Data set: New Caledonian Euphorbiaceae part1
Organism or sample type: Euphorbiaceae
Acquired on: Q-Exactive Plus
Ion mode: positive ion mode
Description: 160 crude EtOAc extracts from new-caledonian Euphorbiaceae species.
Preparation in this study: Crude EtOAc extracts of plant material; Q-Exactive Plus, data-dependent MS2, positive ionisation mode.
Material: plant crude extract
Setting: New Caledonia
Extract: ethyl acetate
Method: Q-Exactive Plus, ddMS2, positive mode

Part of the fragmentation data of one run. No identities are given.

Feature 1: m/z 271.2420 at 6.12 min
strong (>30%): 271.2417 215.1791 189.1638 175.1481 161.1322 149.1323 147.1167 135.1167 123.1169 121.1013 109.1014 107.0857 95.0858 93.0703 81.0704 63.9397
medium (5-30%): 201.1628 187.1482 163.1478 133.1013 119.0855 67.0548

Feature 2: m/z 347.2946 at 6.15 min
strong (>30%): 133.1013 121.1013 109.1013 107.0857 95.0859 93.0702 81.0703 69.0705
medium (5-30%): 291.0679 189.1638 173.1317 161.1325 159.1168 147.1163 145.1009 135.1169 125.0964 123.1170 119.0855 105.0700 71.0498 67.0548

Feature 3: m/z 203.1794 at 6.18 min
strong (>30%): 203.1793 147.1166 133.1011 109.1013 107.0857 95.0859
medium (5-30%): 175.1483 161.1323 148.1202 145.1008 123.1171 121.1012 119.0855 116.9520 105.0701 93.0702 91.0544 84.9601 81.0703 69.0703 63.9531 63.9493

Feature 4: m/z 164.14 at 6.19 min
strong (>30%): 164.1432 113.9638
medium (5-30%): 131.9742 90.9481 72.9377
weak (<5%): 107.0858 63.9304

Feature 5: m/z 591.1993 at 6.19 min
strong (>30%): 591.2000 137.0597 105.0337
medium (5-30%): 297.1125 293.1185 265.0869 184.0490
weak (<5%): 385.6998 214.1919

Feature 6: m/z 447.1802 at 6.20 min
strong (>30%): 105.0337
medium (5-30%): 298.1151 297.1117 293.1166 265.0858 233.0957 161.0595 137.0595 106.0370
weak (<5%): 265.1218 261.0906 163.0751 95.0494

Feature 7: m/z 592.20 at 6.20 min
strong (>30%): 137.0595 105.0337
medium (5-30%): 592.2004 469.1599 184.0494 138.0630
weak (<5%): 297.1122 185.0545 161.0596 106.0369

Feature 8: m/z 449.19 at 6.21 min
strong (>30%): 106.0372 105.0339
medium (5-30%): 298.1157 297.1121 294.1206 266.0898 265.0859 234.0996 162.0631 161.0598 137.0598
weak (<5%): 293.1170 279.0975 266.1257 262.0947 95.0496

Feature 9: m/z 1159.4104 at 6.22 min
strong (>30%): 591.1994
medium (5-30%): 592.2018 469.1623 137.0597 105.0337
weak (<5%): 438.1422 184.0495

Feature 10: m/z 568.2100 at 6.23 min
strong (>30%): 309.1122 105.0338
medium (5-30%): 431.1472 341.1367 297.1122 293.1170 292.1087 281.1163 281.0801 277.0858 249.0912
weak (<5%): 296.1035 264.1161 261.0915

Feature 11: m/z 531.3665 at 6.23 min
strong (>30%): 399.2875 331.2242 263.1616
medium (5-30%): 531.3658 499.3381 400.2915 332.2274 331.2603 194.1271 193.1200 165.0892
weak (<5%): 481.3252 264.1657 133.1012 111.0414 81.0699

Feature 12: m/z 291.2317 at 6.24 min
strong (>30%): 149.1324 135.1168 121.1013 107.0858 95.0859 93.0702 81.0704 79.0548 67.0548
medium (5-30%): 291.2314 163.1479 161.1328 147.1167 135.0804 133.1012 119.0854 109.1014 105.0700 91.0546 83.0861 69.0705 55.0548

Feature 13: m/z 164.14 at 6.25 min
strong (>30%): 164.1433 113.9639
medium (5-30%): 131.9743 90.9481 72.9377

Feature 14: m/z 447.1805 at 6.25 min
strong (>30%): 105.0337
medium (5-30%): 298.1147 297.1116 293.1170 265.0859 163.0752 161.0596 137.0596 106.0371
weak (<5%): 278.0928 265.1194 261.0905 233.0956 95.0495

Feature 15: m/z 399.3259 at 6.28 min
strong (>30%): 191.1793 149.1324 147.1167 135.1167 121.1012 109.1014 107.0858 95.0859 81.0704
medium (5-30%): 217.1949 203.1791 189.1635 177.1272 163.1479 161.1324 159.1169 133.1012 123.1169 119.0856 105.0702 93.0702 69.0705

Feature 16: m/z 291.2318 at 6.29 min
strong (>30%): 149.1324 135.1167 121.1012 107.0858 95.0859 93.0702 81.0703 79.0547
medium (5-30%): 163.1477 161.1324 147.1166 133.1012 119.0855 109.1014 105.0700 97.1015 91.0545 83.0860 69.0705 67.0548 64.0711 55.0549

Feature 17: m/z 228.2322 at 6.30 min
strong (>30%): 228.2320
medium (5-30%): 102.0916 88.0761 57.0705
weak (<5%): 173.1322 159.1168 130.1223 116.1072 109.1016 100.0758 97.1015 95.0858 85.1015 83.0859 81.0702 74.0606 71.0861 69.0704 67.0547

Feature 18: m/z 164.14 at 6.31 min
strong (>30%): 164.1432 113.9638
medium (5-30%): 131.9742 90.9480 72.9376
weak (<5%): 107.0857

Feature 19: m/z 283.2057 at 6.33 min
strong (>30%): 283.2053 213.1272 199.1116
medium (5-30%): 241.1585 227.1428 215.1432 201.1273 187.1116 185.0960 175.1116 173.0959 171.0803 161.0960 147.0803 123.1169 109.1015 97.1015 83.0860 81.0704 69.0705 57.0706 55.0549

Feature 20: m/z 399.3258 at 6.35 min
strong (>30%): 191.1794 149.1324 147.1165 135.1168 121.1013 109.1014 107.0858 95.0858 81.0704
medium (5-30%): 217.1948 189.1633 177.1273 175.1480 161.1320 159.1166 133.1011 123.1170 119.0856 105.0702 93.0703 69.0704 63.9096

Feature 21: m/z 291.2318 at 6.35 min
strong (>30%): 149.1324 137.0596 135.1169 121.1013 109.1014 107.0858 95.0858 93.0703 81.0703 79.0547 67.0549
medium (5-30%): 161.1326 159.1167 147.1167 145.1013 133.1011 119.0858 105.0702 91.0544 83.0860 69.0704 55.0549

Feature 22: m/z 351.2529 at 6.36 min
strong (>30%): 259.2053 161.1323 159.1173 149.1326 147.1166 145.1007 135.1168 133.1012 121.1012 119.0857 109.1017 107.0858 105.0701 95.0859 93.0703 91.0546 81.0703 79.0547 67.0547 64.0058
medium (5-30%): 241.1952 185.1329

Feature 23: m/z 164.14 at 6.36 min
strong (>30%): 164.1432 113.9638
medium (5-30%): 131.9741 90.9480 72.9376
weak (<5%): 147.0437 107.0857 100.0246

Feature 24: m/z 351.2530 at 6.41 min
strong (>30%): 259.2054 161.1322 159.1166 149.1325 147.1167 145.1011 135.1168 133.1011 121.1013 119.0856 107.0857 105.0701 95.0858 93.0702 91.0546 81.0703 79.0547 67.0548
medium (5-30%): 241.1946 185.1325 175.1478 131.0857

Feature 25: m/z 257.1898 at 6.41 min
strong (>30%): 257.1898 199.1479 121.1012
medium (5-30%): 239.1793 233.8995 215.1790 213.1642 173.1322 169.1012 159.1169 157.1010 145.1012 143.0854 135.0803 119.0857 115.9644 109.1013 107.0858 105.0699 95.0858 93.0701 81.0704

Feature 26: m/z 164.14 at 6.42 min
strong (>30%): 164.1432 113.9638
medium (5-30%): 131.9743 90.9481 72.9377
weak (<5%): 147.0440 107.0856

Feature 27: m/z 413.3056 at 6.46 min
strong (>30%): 205.1583 187.1480 175.1482 173.1321 161.1326 159.1167 149.1324 147.1167 135.1169 133.1014 123.1173 121.1013 119.0859 109.1013 107.0859 95.0859 93.0703 81.0704 69.0704
medium (5-30%): 145.1013 121.0647 105.0700

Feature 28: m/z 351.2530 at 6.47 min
strong (>30%): 259.2055 185.1323 161.1325 159.1167 149.1325 147.1168 145.1011 135.1169 133.1012 121.1013 119.0857 107.0858 105.0701 95.0859 93.0702 91.0547 81.0704 79.0548 67.0548
medium (5-30%): 175.1476 131.0857 69.0705

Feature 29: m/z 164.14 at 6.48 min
strong (>30%): 164.1432 113.9638
medium (5-30%): 131.9742 72.9376
weak (<5%): 107.0857 90.9481

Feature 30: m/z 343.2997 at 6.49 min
strong (>30%): 149.1324 147.1167 135.1167 133.1013 123.1169 121.1012 119.0855 113.0961 109.1013 107.0857 95.0859 81.0703
medium (5-30%): 240.2317 189.1636 173.1328 163.1481 161.1323 159.1165 137.1326 105.0702 93.0702 67.0546

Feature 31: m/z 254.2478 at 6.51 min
strong (>30%): 135.1168 121.1013 100.0761 97.1016 95.0859 83.0860 81.0704 71.0861 69.0705 57.0706 55.0549
medium (5-30%): 254.2472 219.2107 149.1326 114.0916 111.1169 111.0807 109.1014 107.0857 97.0653 93.0703 67.0548

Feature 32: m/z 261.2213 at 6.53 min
strong (>30%): 261.2212 243.2104 163.1479 149.1323 135.1167 121.1012 109.1014 107.0857 95.0858 93.0702 81.0703 79.0547 67.0548
medium (5-30%): 161.1323 147.1167 145.1011 133.1012 131.0854 119.0856 105.0701 91.0546 69.0704

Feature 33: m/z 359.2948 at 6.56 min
strong (>30%): 133.1012 127.1118 121.1012 109.1014 107.0858 95.0859
medium (5-30%): 229.1951 203.1796 189.1637 187.1484 173.1326 161.1324 159.1165 149.1323 147.1168 135.1169 123.1173 119.0856 93.0701 85.0652 83.0860 81.0704

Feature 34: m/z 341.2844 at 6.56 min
strong (>30%): 203.1797 189.1637 161.1324 147.1167 135.1170 133.1011 121.1012 119.0856 109.1015 107.0858 95.0859 81.0704
medium (5-30%): 323.2739 187.1480 173.1324 163.1476 123.1171 93.0702 85.0653 71.0862 69.0705 57.0706

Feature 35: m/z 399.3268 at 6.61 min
strong (>30%): 311.2950 191.1795 149.1326 147.1170 135.1170 121.1015 109.1016 107.0858 95.0860 81.0705
medium (5-30%): 203.1796 195.1380 191.1433 189.1640 177.1279 163.1484 161.1327 133.1013 123.1171 119.0857 93.0704 63.9781

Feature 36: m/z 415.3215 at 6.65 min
strong (>30%): 397.3097 205.1588 191.1430 177.1275 173.1325 163.1484 163.1120 161.1320 159.1169 149.1326 147.1168 135.1169 133.1011 123.1169 121.1013 119.0856 109.1016 107.0858 95.0859 93.0703 81.0703
medium (5-30%): 145.1008

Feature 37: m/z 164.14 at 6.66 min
strong (>30%): 164.1432 113.9638
medium (5-30%): 131.9742 72.9376
weak (<5%): 107.0859 90.9481

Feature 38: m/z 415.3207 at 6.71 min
strong (>30%): 397.3090 205.1584 191.1428 189.1635 177.1272 173.1322 163.1477 163.1116 161.1323 159.1166 149.1322 147.1167 135.1168 133.1011 121.1013 119.0855 109.1013 107.0858 95.0858 93.0702 81.0703 64.0702

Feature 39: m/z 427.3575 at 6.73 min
strong (>30%): 189.1638 175.1482 161.1325 121.1013 119.0858 109.1015 107.0859 95.0860 81.0704
medium (5-30%): 203.1795 201.1639 187.1482 159.1169 149.1325 147.1169 135.1169 133.1013 123.1170 105.0703 97.1016 83.0860 69.0705

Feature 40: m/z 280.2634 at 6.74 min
strong (>30%): 225.1274 109.1014 97.1016 95.0859 83.0860 81.0704 69.0705 67.0548
medium (5-30%): 263.2366 245.2262 211.1116 199.1116 147.1166 135.1168 133.1012 123.1169 121.1013 119.0857 107.0859 93.0702 57.0706 55.0549

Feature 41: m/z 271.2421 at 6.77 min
strong (>30%): 271.2418 215.1792 201.1635 189.1637 149.1323 123.1169 121.1013 109.1014 107.0858 95.0858 81.0704
medium (5-30%): 187.1482 175.1480 163.1479 161.1323 147.1167 135.1169 133.1012 119.0856 105.0701 93.0702 69.0705

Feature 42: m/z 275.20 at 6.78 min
strong (>30%): 275.2004 147.1168 145.1010 133.1012 119.0857 105.0702 91.0546
medium (5-30%): 257.1899 185.1324 161.1325 159.1167 131.0855 121.1013 107.0858 95.0860 93.0703 83.0860 81.0704 79.0547 69.0704 67.0549 55.0549

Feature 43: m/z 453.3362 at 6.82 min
strong (>30%): 453.3382 203.1428 191.1791 189.1636 175.1481 149.1325 147.1168 135.1168 133.1009 121.1013 119.0858 109.1014 107.0858 105.0700 95.0859 93.0704 81.0703
medium (5-30%): 407.3314 213.1630 201.1640 161.1320 123.1169

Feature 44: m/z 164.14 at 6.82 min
strong (>30%): 164.1434 113.9639
medium (5-30%): 131.9743 90.9481 72.9377
weak (<5%): 135.0444 107.0860 64.0110

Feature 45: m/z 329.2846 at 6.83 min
strong (>30%): 189.1635 187.1479 175.1484 173.1325 161.1324 149.1326 147.1168 135.1168 133.1012 123.1170 121.1014 119.0857 109.1015 107.0858 95.0859 93.0703 81.0704 69.0705
medium (5-30%): 203.1792 159.1168 145.1011 105.0702

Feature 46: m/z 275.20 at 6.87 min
strong (>30%): 275.2005 147.1167 145.1010 133.1012 119.0857 105.0702 95.0860 91.0546 81.0704
medium (5-30%): 257.1893 173.1328 161.1324 159.1169 131.0857 121.1013 107.0860 93.0701 83.0859 79.0547 69.0704 67.0548 55.0549

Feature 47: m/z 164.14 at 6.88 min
strong (>30%): 164.1433 113.9639
medium (5-30%): 131.9743 90.9481 72.9377
weak (<5%): 107.0858

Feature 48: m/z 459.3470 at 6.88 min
strong (>30%): 149.1326 135.1169 127.0392 125.0597 123.1171 121.1012 109.1014 107.0859 97.1015 95.0859 93.0702 85.1017 83.0860 81.0704 71.0861 69.0705 57.0706
medium (5-30%): 203.1066 163.1482 133.1012 119.0858 111.1170

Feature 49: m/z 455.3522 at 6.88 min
strong (>30%): 247.1694 233.1536 229.1587 207.1742 189.1638
medium (5-30%): 455.3551 437.3422 243.1738 231.1743 230.1622 215.1426 175.1119 163.1481 147.1168 135.1168 133.1012 121.1013 119.0857 109.1017 107.0859 95.0859 81.0703

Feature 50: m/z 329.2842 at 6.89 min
strong (>30%): 203.1792 189.1637 187.1482 175.1483 173.1324 163.1480 161.1325 159.1168 149.1324 147.1169 135.1168 133.1012 123.1170 121.1013 119.0856 109.1014 107.0859 105.0702 95.0859 93.0703 81.0704 69.0705

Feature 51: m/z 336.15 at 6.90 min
strong (>30%): 225.0419 191.0005 189.0055 185.0109 174.9899 169.0160 157.0157
medium (5-30%): 227.0379 223.0259 203.0210 201.0053 187.0060 183.0313 177.0204 176.9853 170.9948 167.0001 159.0112 155.0003 143.0001 140.9845 131.0000

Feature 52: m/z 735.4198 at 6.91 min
strong (>30%): 735.4191 457.2313
medium (5-30%): 679.3571 514.2664 458.2342 441.2373 253.0791 181.0711
weak (<5%): 513.2590 370.1997

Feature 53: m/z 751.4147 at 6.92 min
strong (>30%): 703.3936 675.3629 457.2334 441.2365
medium (5-30%): 718.4155 704.3964 676.3710 661.3488 634.3209 633.3151 500.2509 485.2251 458.2292 458.2016 400.2000 399.1901 253.0799 239.0636 223.0691 181.0712 167.0556 122.0581

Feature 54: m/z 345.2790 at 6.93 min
strong (>30%): 161.1328 147.1168 135.1170 133.1012 121.1013 119.0857 109.1014 107.0859 95.0859 93.0703 81.0704 69.0705
medium (5-30%): 201.1637 173.1324 159.1165 149.1324 145.1015 137.1325 137.0959 123.1172 111.0807 105.0702

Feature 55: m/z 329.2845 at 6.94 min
strong (>30%): 173.1323 161.1326 159.1168 147.1170 135.1169 133.1013 123.1171 121.1015 119.0858 109.1015 107.0858 105.0703 95.0860 93.0703 93.0371 81.0704 69.0705
medium (5-30%): 189.1639 187.1480 175.1480 145.1013 75.0267

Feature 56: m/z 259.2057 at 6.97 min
strong (>30%): 259.2054 201.1635 175.1479 161.1322 159.1167 145.1011 133.1011 119.0856 69.0704
medium (5-30%): 241.1953 185.1324 173.1322 171.1167 157.1010 147.1165 123.1169 109.1014 107.0858 105.0701 95.0858 85.0652 71.0497

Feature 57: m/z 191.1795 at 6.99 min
strong (>30%): 191.1795 135.1170 121.1014 109.1015 107.0859 95.0860
medium (5-30%): 149.1325 133.1014 123.1173 97.1017 93.0703 83.0861 81.0704 69.0705
weak (<5%): 173.1329 169.0162 145.1011 136.1201 135.0805 122.1047 79.0546 55.0548

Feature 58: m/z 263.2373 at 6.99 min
strong (>30%): 109.1015 95.0860 81.0704 67.0549
medium (5-30%): 263.2370 245.2263 161.1325 149.1324 147.1170 135.1169 133.1013 123.1170 121.1014 119.0858 107.0859 93.0703 91.0547 83.0860 79.0548 69.0705 57.0706 55.0550

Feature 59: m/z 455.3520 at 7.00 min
strong (>30%): 247.1691 233.1535 229.1586 207.1743 189.1637
medium (5-30%): 437.3413 419.3312 231.1744 230.1619 215.1427 190.1672 175.1121 163.1482 147.1169 135.1167 133.1013 121.1013 119.0857 109.1015 107.0857 95.0859 81.0704

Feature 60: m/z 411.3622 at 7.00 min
strong (>30%): 203.1794 189.1637 163.1480 149.1324 135.1169 121.1013 109.1014 107.0858 95.0859 81.0704
medium (5-30%): 191.1793 187.1483 177.1638 175.1481 161.1324 147.1168 133.1012 123.1170 119.0857 105.0701 93.0702 69.0704

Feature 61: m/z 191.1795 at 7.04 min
strong (>30%): 191.1793 135.1168 121.1013 109.1014 107.0858 95.0859
medium (5-30%): 149.1325 136.1201 123.1169 97.1015 93.0702 83.0860 81.0703 69.0705 55.0549
weak (<5%): 122.1045 96.0893 79.0546 67.0549 57.0706

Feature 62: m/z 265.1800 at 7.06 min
strong (>30%): 247.1690 205.1586 187.1481 163.1481
medium (5-30%): 265.1796 229.1586 219.1743 211.1479 201.1641 161.1324 151.1115 135.1165 133.1010 121.1013 119.0857 109.1015 97.1014 95.0860 93.0703 83.0860 81.0704 69.0705

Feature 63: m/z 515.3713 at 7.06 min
strong (>30%): 483.3444
medium (5-30%): 515.3713 497.3589 484.3477 363.2510 347.2188 345.2398 278.1852 277.1769 209.1147 151.0727 124.0498 63.9870
weak (<5%): 415.2798 291.1923 263.1616 166.0962
